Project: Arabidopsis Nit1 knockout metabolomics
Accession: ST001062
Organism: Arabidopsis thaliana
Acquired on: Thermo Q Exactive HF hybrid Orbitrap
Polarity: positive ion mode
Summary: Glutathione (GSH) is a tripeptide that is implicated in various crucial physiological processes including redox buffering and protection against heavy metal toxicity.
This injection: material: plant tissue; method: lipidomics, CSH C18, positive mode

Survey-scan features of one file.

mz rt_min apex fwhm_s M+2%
141.0005 0.64 3.0e6 11 -
225.1963 0.65 3.4e6 2 -
340.2485 0.65 2.6e6 2 -
257.1902 0.65 2.3e6 2 -
368.2798 0.65 1.1e6 2 -
327.0084 0.65 6.9e5 2 -
345.2039 0.65 5.9e5 2 -
329.0054 0.65 5.3e5 2 -
158.1540 0.65 4.1e5 2 -
361.1776 0.65 4.1e5 2 -
1049.3262 0.66 2.5e6 2 -
1049.0753 0.66 1.9e6 2 -
1048.8252 0.66 9.1e5 2 -
317.2113 0.66 4.2e5 5 -
1052.5793 0.66 4.2e5 3 -
1052.8302 0.67 5.4e5 2 -
318.1914 0.69 1.3e6 2 -
271.1695 0.69 1.3e6 2 -
271.1443 0.69 1.0e6 2 -
437.1935 0.69 4.4e5 2 -
453.1678 0.69 4.3e5 2 -
419.2407 0.69 4.3e5 2 -
435.2146 0.69 3.2e5 2 -
487.3746 0.69 6.5e5 1 -
301.2852 0.69 4.0e5 3 -
172.1697 0.69 3.8e5 2 -
256.2273 0.70 1.4e6 4 -
275.2007 0.71 7.2e5 2 -
343.2269 0.73 1.5e6 2 -
1045.3269 0.73 9.1e5 2 -
428.3850 0.73 8.7e5 2 -
363.2622 0.73 6.7e5 1 -
1045.0771 0.73 5.9e5 2 -
1045.8291 0.73 5.7e5 2 -
1048.8288 0.74 3.4e5 2 -
509.2725 0.75 1.2e6 2 -
277.1801 0.75 6.0e5 3 -
615.4052 0.75 4.6e5 3 -
293.2112 0.76 1.8e6 2 -
301.2164 0.76 1.2e6 2 -
213.1491 0.76 1.1e6 2 -
181.1223 0.76 1.1e6 2 -
690.4348 0.76 9.8e5 2 -
338.2688 0.76 7.4e5 3 -
283.2058 0.76 6.6e5 2 -
688.4198 0.76 5.8e5 2 -
276.1989 0.76 4.3e5 2 -
316.2849 0.76 4.2e5 2 -
135.1169 0.76 3.9e5 2 -
706.4299 0.76 3.7e5 2 -
297.2427 0.76 3.4e5 2 -
633.4161 0.76 3.3e5 2 -
219.1744 0.76 3.2e5 2 -
451.2847 0.76 3.1e5 3 -
331.2171 0.80 4.2e5 6 -
293.2114 0.84 3.9e5 4 -
332.2799 0.84 3.5e5 3 -
294.2066 0.87 3.3e5 4 -
279.1018 0.88 8.9e5 3 -
149.0235 0.89 3.5e6 22 -
518.3247 0.89 1.2e6 6 -
391.2635 0.89 1.0e6 3 -
373.2529 0.89 9.9e5 3 -
221.1174 0.89 5.9e5 3 -
370.2017 0.89 4.6e5 4 -
322.2379 0.89 4.2e5 4 -
277.1801 0.89 3.7e5 4 -
244.2275 0.91 3.6e5 4 -
214.1019 0.92 9.5e5 49 -
325.1437 0.92 3.4e5 3 -
194.1173 0.92 3.3e5 90 -
316.2849 0.95 9.7e5 6 -
327.2322 0.96 1.6e6 4 5
309.2216 0.96 5.6e5 4 -
316.2274 0.97 5.1e5 4 -
344.2588 0.97 3.1e5 3 -
304.3002 0.98 1.1e6 3 -
294.2068 0.99 3.8e5 3 -
308.2563 1.00 3.7e6 4 2
268.2637 1.00 2.4e6 4 -
163.1330 1.03 1.4e6 6 -
214.0994 1.03 1.0e6 10 -
422.3745 1.04 9.0e5 4 -
267.1729 1.05 8.2e5 3 -
367.2458 1.05 7.3e5 3 -
149.0235 1.06 2.8e6 4 -
520.3403 1.06 2.2e6 3 6
615.4051 1.06 6.8e5 7 15
537.3040 1.06 4.7e5 3 -
383.2584 1.08 1.3e6 3 -
364.2697 1.09 5.7e5 2 -
478.2932 1.09 4.5e5 3 -
271.2272 1.09 3.6e5 5 -
567.2936 1.10 3.7e5 3 -
220.9346 1.11 6.0e5 66 -
288.9222 1.11 4.0e5 56 -
358.2016 1.11 3.4e6 3 4
335.1257 1.11 1.3e6 3 -
340.2826 1.12 7.9e5 3 -
125.9864 1.12 4.0e5 15 -
141.0005 1.14 3.2e6 23 -
214.0704 1.14 3.2e5 3 -
520.3403 1.15 2.0e6 3 6
268.1940 1.15 1.3e6 4 -
820.5219 1.15 5.9e5 4 -
184.0998 1.15 4.9e5 3 -
797.4456 1.15 3.6e6 4 15
792.4902 1.15 2.8e6 4 13
613.4106 1.15 9.2e5 4 -
163.1330 1.16 1.4e6 12 -
466.2932 1.16 8.2e5 3 -
259.1476 1.17 4.8e5 40 -
478.2932 1.17 4.3e5 3 -
1038.3283 1.17 3.8e5 3 -
385.1786 1.19 3.1e5 3 -
399.2510 1.19 2.6e6 2 1
397.2930 1.19 9.9e5 5 -
357.3004 1.19 4.9e5 5 -
409.2740 1.20 3.0e6 4 4
317.1152 1.21 6.5e5 3 -
366.2642 1.21 6.2e5 3 -
579.2934 1.21 3.7e5 3 -
674.4402 1.23 3.6e6 4 10
292.2849 1.23 2.7e6 2 -
269.2090 1.23 1.1e6 3 -
336.3112 1.23 4.8e5 2 -
696.4216 1.23 3.2e5 3 -
308.2798 1.24 2.9e6 3 -
291.2532 1.24 1.9e6 3 -
383.2584 1.24 5.9e5 3 -
677.3730 1.25 3.3e5 2 -
488.2752 1.25 2.2e6 3 4
390.3218 1.25 1.7e6 4 -
355.2846 1.25 1.6e6 4 -
373.2952 1.25 1.4e6 4 -
510.2571 1.25 7.6e5 3 -
411.2512 1.25 4.1e5 4 -
418.3530 1.26 3.1e6 3 5
632.3928 1.27 3.9e5 3 -
471.3797 1.29 1.3e6 3 6
493.3615 1.29 4.3e5 3 -
214.0708 1.30 3.1e5 5 -
1045.0770 1.32 3.6e6 5 -
502.3168 1.32 1.9e6 3 8
1044.8266 1.32 1.6e6 4 -
530.3482 1.32 1.4e6 3 6
485.2902 1.32 1.1e6 3 3
690.4348 1.32 5.5e5 3 -
1048.5811 1.34 1.2e6 4 -
663.3723 1.34 5.7e5 8 -
1048.8312 1.35 1.3e6 5 -
233.1123 1.35 4.1e5 41 -
1048.3308 1.35 4.0e5 4 -
355.2846 1.35 3.9e5 3 -
397.2932 1.36 3.3e5 3 -
471.3798 1.37 1.0e6 3 -
141.0005 1.38 3.0e6 13 -
496.3403 1.38 2.3e6 3 7
409.2741 1.40 2.6e6 4 5
672.4243 1.40 1.6e6 6 -
302.3055 1.40 3.4e5 4 -
522.3561 1.40 3.3e5 3 -
373.2953 1.41 4.8e5 3 -
395.2772 1.42 3.0e6 3 3
784.4768 1.42 1.8e6 3 12
418.3530 1.42 1.1e6 3 -
390.3217 1.42 1.1e6 3 -
355.2847 1.42 5.7e5 3 -
454.2932 1.42 4.9e5 3 -
613.2303 1.43 3.2e5 3 -
332.3315 1.46 1.6e6 3 -
615.2459 1.47 3.8e5 3 -
349.2529 1.48 1.1e6 3 -
305.2478 1.48 9.4e5 7 -
350.2546 1.49 7.5e5 75 -
300.2899 1.50 7.2e5 3 -
375.3220 1.51 4.2e5 2 -
228.2324 1.52 1.7e6 2 -
825.4768 1.52 1.2e6 3 16
820.5217 1.52 8.3e5 3 14
619.4352 1.52 3.9e5 4 -
618.4270 1.52 3.2e5 6 -
425.2149 1.52 3.1e5 3 -
403.2330 1.52 4.4e5 3 -
1041.3289 1.53 2.5e6 5 -
1041.0784 1.53 1.8e6 4 -
1041.8298 1.53 1.3e6 5 -
1040.8280 1.54 8.1e5 5 -
722.5056 1.54 4.7e5 4 -
163.1330 1.55 1.4e6 35 -
293.2477 1.55 1.1e6 3 -
678.4815 1.55 3.6e5 4 21
510.3559 1.56 3.8e6 2 5
634.4527 1.56 6.7e5 3 11
360.2536 1.56 4.5e5 3 -
532.3373 1.56 4.0e5 2 -
125.9864 1.56 3.3e5 30 -
698.4375 1.57 8.5e5 2 11
663.3723 1.57 7.3e5 4 -
590.4265 1.57 6.8e5 3 5
